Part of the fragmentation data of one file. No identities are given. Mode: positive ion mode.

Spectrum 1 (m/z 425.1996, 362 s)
[63.9984,5], [79.0218,100], [215.1062,5], [231.1018,7], [231.1390,2], [241.1227,3], [259.0976,4], [267.1737,3], [273.1852,14], [283.1693,9], [301.1800,28], [329.1750,22], [347.1853,3], [405.1654,3]

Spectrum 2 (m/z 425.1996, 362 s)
[63.9984,3], [79.0218,100], [215.1060,5], [217.1229,2], [231.1022,7], [241.1219,3], [259.0974,3], [267.1741,4], [273.1853,14], [283.1694,12], [301.1801,30], [329.1748,26], [347.1873,3], [405.1678,3]

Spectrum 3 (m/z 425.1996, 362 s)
[63.9985,3], [79.0218,100], [92.0269,2], [109.1015,2], [197.0968,2], [215.1064,5], [231.1019,9], [241.1222,4], [259.0972,4], [267.1743,3], [273.1851,14], [283.1695,11], [301.1447,2], [301.1798,33], [329.1752,21], [347.1868,4]

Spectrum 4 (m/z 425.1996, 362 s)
[63.9984,3], [79.0219,100], [109.1017,2], [215.1071,5], [217.1230,2], [231.1019,11], [241.1220,5], [259.0980,3], [267.1751,3], [273.1853,15], [283.1697,14], [301.1802,37], [329.1754,18], [347.1862,4]

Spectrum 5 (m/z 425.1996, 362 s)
[63.9984,4], [79.0218,100], [211.1485,4], [231.1018,9], [241.1225,5], [257.1544,8], [259.0975,4], [273.1846,12], [283.1333,13], [283.1699,12], [285.1487,13], [301.1439,14], [301.1803,35], [329.1398,4], [329.1751,18], [347.1492,15], [347.1860,4], [375.1441,13]

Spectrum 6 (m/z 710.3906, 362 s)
[109.1015,7], [177.0919,2], [217.1225,4], [219.1018,3], [223.0942,3], [229.1232,2], [231.1020,30], [241.1225,11], [257.1543,4], [259.1332,5], [259.1693,3], [273.1853,22], [283.1696,26], [301.1803,100], [329.1746,2], [345.0965,2], [347.1859,55], [364.2126,13]

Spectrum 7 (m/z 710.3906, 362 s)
[109.1014,7], [177.0915,2], [217.1224,4], [219.1019,4], [223.0943,3], [229.1223,2], [231.1019,31], [237.1133,2], [241.1226,11], [257.1544,3], [259.1331,5], [259.1702,3], [273.1852,20], [283.1696,29], [301.1802,100], [329.1738,2], [347.1858,61], [364.2121,13]

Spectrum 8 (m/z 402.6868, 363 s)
[265.0509,8], [331.0810,100], [332.0835,17], [333.0865,4], [384.1933,27], [385.1955,4], [402.6868,43]

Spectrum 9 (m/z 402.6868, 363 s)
[176.9894,64], [194.9998,100], [237.0103,47]

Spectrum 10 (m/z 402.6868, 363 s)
[92.0279,100], [194.9994,69]

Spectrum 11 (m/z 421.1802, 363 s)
[421.1806,100]

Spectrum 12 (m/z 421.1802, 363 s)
[176.9889,100], [194.9999,86]
